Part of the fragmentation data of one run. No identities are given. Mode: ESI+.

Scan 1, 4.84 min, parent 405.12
strong (>30%): 344.1001 405.1165
medium (5-30%): 122.0965 144.0444 162.0379 163.0415 244.0795 387.1054
weak (<5%): 108.0810 114.0374 116.0331 117.0365 145.0477 160.0425 161.0459 172.0756 173.0792 187.0582 243.0759 245.0822 246.0851 304.0681 316.0690 324.0948 333.0951 348.0578 361.1267 388.0894

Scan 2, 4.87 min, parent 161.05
strong (>30%): 115.0411 161.0460
medium (5-30%): 114.0374 143.0357
weak (<5%): 88.0302 133.0650 137.9868

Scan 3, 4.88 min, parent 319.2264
strong (>30%): 105.0701 131.0854 173.1323 203.1428 273.2208 283.2050 301.2157
medium (5-30%): 81.0704 93.0703 95.0859 109.1014 111.0807 117.0700 119.0855 129.0697 133.0647 145.1010 147.0802 147.1167 159.1165 161.1322 163.1117 171.1166 185.1322 187.1477 189.1272 255.2100 319.2262

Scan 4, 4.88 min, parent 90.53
strong (>30%): 79.0183 88.0051 88.0237
medium (5-30%): 78.9953 86.0041 88.0005

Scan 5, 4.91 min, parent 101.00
strong (>30%): 83.0497
medium (5-30%): 82.0117 86.0039 87.0021 89.0022 96.0071 99.1059 101.0037

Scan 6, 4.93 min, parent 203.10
strong (>30%): 203.1040
medium (5-30%): 161.0708 195.0502
weak (<5%): 105.0699 133.0647 133.1010 143.0850 144.0440 147.0800 153.0585 161.0961 182.0945 185.1326 189.0458

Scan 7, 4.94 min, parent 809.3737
strong (>30%): 122.0965
medium (5-30%): 214.0861 240.1017 263.1539 291.1488 323.1751 404.1960 481.1965 499.2073 557.2130 628.2646
weak (<5%): 181.0885 192.1017 202.0860 372.1707 497.1909 539.2015 656.2579

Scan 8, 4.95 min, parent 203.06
strong (>30%): 161.0708
medium (5-30%): 182.0949 195.0504
weak (<5%): 147.0804 189.0458

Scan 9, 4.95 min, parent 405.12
strong (>30%): 364.1652 405.1165
medium (5-30%): 122.0965 344.1001 346.1547
weak (<5%): 289.0972 387.1054

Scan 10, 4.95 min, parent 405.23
strong (>30%): 364.1652
medium (5-30%): 122.0965 344.1001 346.1541
weak (<5%): 289.0967 387.1052

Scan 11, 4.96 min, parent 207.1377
strong (>30%): 165.1273
medium (5-30%): 95.0495 109.0650 137.0597 207.1379
weak (<5%): 107.0859 123.0805 147.1169 149.0959 151.0749 189.1279

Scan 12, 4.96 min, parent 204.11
strong (>30%): 195.0505 204.1076
medium (5-30%): 84.9603 153.0594 162.9737
weak (<5%): 102.9704 161.0715 162.0735 180.9837

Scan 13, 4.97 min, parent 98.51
strong (>30%): 76.9989 86.0041 87.0047
medium (5-30%): 77.9996 79.0218 81.0705 90.9481 95.0094
weak (<5%): 79.0549 96.0097

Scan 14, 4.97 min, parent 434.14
strong (>30%): 144.0443 160.0425
medium (5-30%): 114.0374 116.0707 186.0549 287.0481
weak (<5%): 122.0966 172.0423 200.0377 218.0481 228.0767 243.0756 270.0857 301.0634 384.1007 402.1116

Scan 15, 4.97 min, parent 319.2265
strong (>30%): 131.0856 173.1323 203.1429 273.2210 283.2052 301.2158
medium (5-30%): 93.0704 95.0860 105.0701 109.1015 111.0807 117.0701 119.0855 129.0700 133.0648 145.1012 147.0804 147.1169 157.1010 161.1323 162.9732 163.1114 171.1164 185.1321 187.1481 189.1276 255.2101 319.2260

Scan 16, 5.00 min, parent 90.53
strong (>30%): 79.0185 88.0048
medium (5-30%): 76.9988 86.0040 88.0006 88.0238

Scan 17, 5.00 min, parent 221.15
strong (>30%): 163.1117
medium (5-30%): 145.1011 221.1535
weak (<5%): 93.0704 107.0858 135.1169 191.0577 203.1429

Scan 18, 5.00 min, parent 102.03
strong (>30%): 79.0184
medium (5-30%): 83.0101 88.0004 88.0237
weak (<5%): 84.0531

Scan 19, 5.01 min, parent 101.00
strong (>30%): 83.0496
medium (5-30%): 82.0117 87.0019
weak (<5%): 76.9987 77.9970 78.0151 79.0221 86.0039 96.0005 96.0073 101.0037

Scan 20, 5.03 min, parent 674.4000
strong (>30%): 572.3132 573.3160
medium (5-30%): 271.0902 368.2772 369.2805 417.1630 418.1659 419.1686 434.1894 435.1924 436.1950 571.3100 674.3996
weak (<5%): 153.1467 242.0924 243.0954 244.0980 270.0864 272.0938 367.2729 370.2838 416.1592 433.1867 556.2894

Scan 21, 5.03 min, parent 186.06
strong (>30%): 186.0566
medium (5-30%): 101.1077
weak (<5%): 75.0267 130.1225 145.1043 163.1147

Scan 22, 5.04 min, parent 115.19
strong (>30%): 97.0651
medium (5-30%): 79.0549
weak (<5%): 87.0443 90.9480

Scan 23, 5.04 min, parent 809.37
strong (>30%): 122.0966
medium (5-30%): 214.0863 240.1016 263.1542 291.1488 323.1747 497.1919 499.2074 557.2129 628.2655
weak (<5%): 84.0812 181.0891 192.1021 202.0856 365.1853 646.2742 656.2603

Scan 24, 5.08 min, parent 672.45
strong (>30%): 571.3101
medium (5-30%): 270.0868 368.2772 416.1597 417.1632 433.1865 434.1896 570.3072
weak (<5%): 152.1433 242.0919 243.0956 271.0911 367.2742 554.2839

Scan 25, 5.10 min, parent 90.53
strong (>30%): 79.0184 88.0049
medium (5-30%): 77.9989 78.9952 88.0008 88.0235

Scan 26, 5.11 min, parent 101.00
strong (>30%): 83.0496
medium (5-30%): 77.9967 82.0115 86.0042 87.0021 101.0034
weak (<5%): 76.9991 83.0859 89.0023 95.0094

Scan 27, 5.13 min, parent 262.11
strong (>30%): 98.9757 116.9861
medium (5-30%): 121.0650 124.9911 134.9965 140.0018 143.0017 147.0802 158.0124 161.0122 161.0960 163.1118 189.0912 191.0723 200.0775 209.0824 230.0885 239.0935 239.1428 257.1536
weak (<5%): 105.0703 123.0804 135.0804 173.0127 197.1322 218.0881 221.0833 259.1693

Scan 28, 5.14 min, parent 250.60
strong (>30%): 98.9758 116.9861
medium (5-30%): 121.0650 134.9964 135.0805 140.0018 143.0015 147.0807 158.0124 161.0119 161.0958 173.0118 189.0910
weak (<5%): 97.0656 107.0858 119.0859 124.9913 133.1015 145.1004 159.0804 162.0989 163.1122 173.0959 185.0107 197.1327 200.0778 209.0827 233.1545

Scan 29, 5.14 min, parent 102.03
strong (>30%): 79.0184
medium (5-30%): 88.0005 88.0238
weak (<5%): 83.0104 84.0531

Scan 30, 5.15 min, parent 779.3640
strong (>30%): 122.0965
medium (5-30%): 214.0861 240.1016 263.1539 291.1488 323.1750 469.1955 527.2014 588.2696 598.2538
weak (<5%): 84.0813 181.0884 192.1017 202.0856 467.1805 528.2492 556.2431 626.2491

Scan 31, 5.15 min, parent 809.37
strong (>30%): 122.0966
medium (5-30%): 214.0861 240.1017 263.1544 291.1488 323.1750 499.2071 557.2123 646.2767
weak (<5%): 181.0885 192.1016 202.0863 389.1843 497.1919 618.2814 628.2640 656.2596 678.3019

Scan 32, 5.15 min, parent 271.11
strong (>30%): 213.0873 253.1178 253.1583
medium (5-30%): 98.9758 103.0754 117.0910 133.0642 149.9012 157.0638 159.0804 207.1140

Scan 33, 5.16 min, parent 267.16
strong (>30%): 149.0960 189.1272 207.1378 225.1483 246.0748
medium (5-30%): 81.0704 93.0703 95.0859 105.0702 107.0858 119.0856 121.1012 123.0804 133.1012 137.0959 145.1010 147.1167 151.1116 161.0959 161.1323 163.1115 171.1165 173.0960 179.1429 191.1064 203.1431 231.1375 249.1481

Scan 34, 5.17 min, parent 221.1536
strong (>30%): 163.1116
medium (5-30%): 145.1011 221.1534
weak (<5%): 93.0703 105.0702 107.0858 135.1168 175.1479 203.1428

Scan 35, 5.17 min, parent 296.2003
strong (>30%): 159.0804
medium (5-30%): 109.1014 133.0648 145.0647 255.1740
weak (<5%): 95.0860 147.0803 173.0963

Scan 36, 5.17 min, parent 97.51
strong (>30%): 76.9988 86.0041
medium (5-30%): 79.0218 95.0092

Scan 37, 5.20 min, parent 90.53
strong (>30%): 79.0184 88.0048
medium (5-30%): 88.0002 88.0237

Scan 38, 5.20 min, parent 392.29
strong (>30%): 149.0232 150.0266
medium (5-30%): 122.0965 167.0335
weak (<5%): 123.0999 168.0375

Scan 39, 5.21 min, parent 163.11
strong (>30%): 84.9602 139.9821
medium (5-30%): 80.9456 102.9706 116.9664 145.1010 163.1116
weak (<5%): 93.0702 105.0338 105.0702 107.0859 121.0647 134.9787 135.0806 135.1168

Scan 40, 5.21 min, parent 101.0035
strong (>30%): 82.0117 83.0497
medium (5-30%): 87.0020 101.0033

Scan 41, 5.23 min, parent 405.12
strong (>30%): 344.1001 405.1166
medium (5-30%): 122.0966 387.1059
weak (<5%): 108.0810 163.1118 164.1152 304.0685 327.1866 333.0957 345.1958 348.0597 361.1272 364.1643 377.0849 388.0899

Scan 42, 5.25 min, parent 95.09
strong (>30%): 93.0703
medium (5-30%): 80.0627 91.0546

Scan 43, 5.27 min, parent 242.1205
strong (>30%): 114.0916
medium (5-30%): 97.0652 101.0423 146.0633

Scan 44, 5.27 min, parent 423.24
strong (>30%): 338.1130 382.1758
medium (5-30%): 112.1123 175.0864 232.1442 323.0894 325.1181 364.1645
weak (<5%): 86.0969 310.0820 321.0876 324.0977

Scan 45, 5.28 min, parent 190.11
strong (>30%): 148.0630
medium (5-30%): 121.0524 153.0420 169.0865
weak (<5%): 140.0515

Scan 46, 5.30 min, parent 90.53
strong (>30%): 79.0184 88.0047
medium (5-30%): 88.0237

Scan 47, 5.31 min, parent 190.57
strong (>30%): 148.0630
medium (5-30%): 97.0651 121.0523 140.0515 153.0419 169.0865
weak (<5%): 149.0665 154.0451

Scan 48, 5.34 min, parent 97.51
strong (>30%): 76.9988 86.0040 95.0092
medium (5-30%): 79.0218 79.0547

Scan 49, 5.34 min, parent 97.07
strong (>30%): 76.9989 79.0549 86.0040
medium (5-30%): 79.0219 95.0092

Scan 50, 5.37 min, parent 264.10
strong (>30%): 264.1026
medium (5-30%): 165.0709
weak (<5%): 123.0239 168.0455 169.0300

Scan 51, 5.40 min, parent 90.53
strong (>30%): 79.0184 88.0048
medium (5-30%): 84.9459 86.0040 88.0237
weak (<5%): 83.0103

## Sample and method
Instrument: Q Exactive
Preparation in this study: 137 standards mixed equimolar at 10 uM, serial 1:10 dilutions to 100 pM; analysed on a Q Exactive, injected in triplicate on different days.
Dose: 10 uM
Material: mixture of 137 standard compounds
Run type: standard
Method: Q Exactive
Dataset: 137 Standarts QE No Background
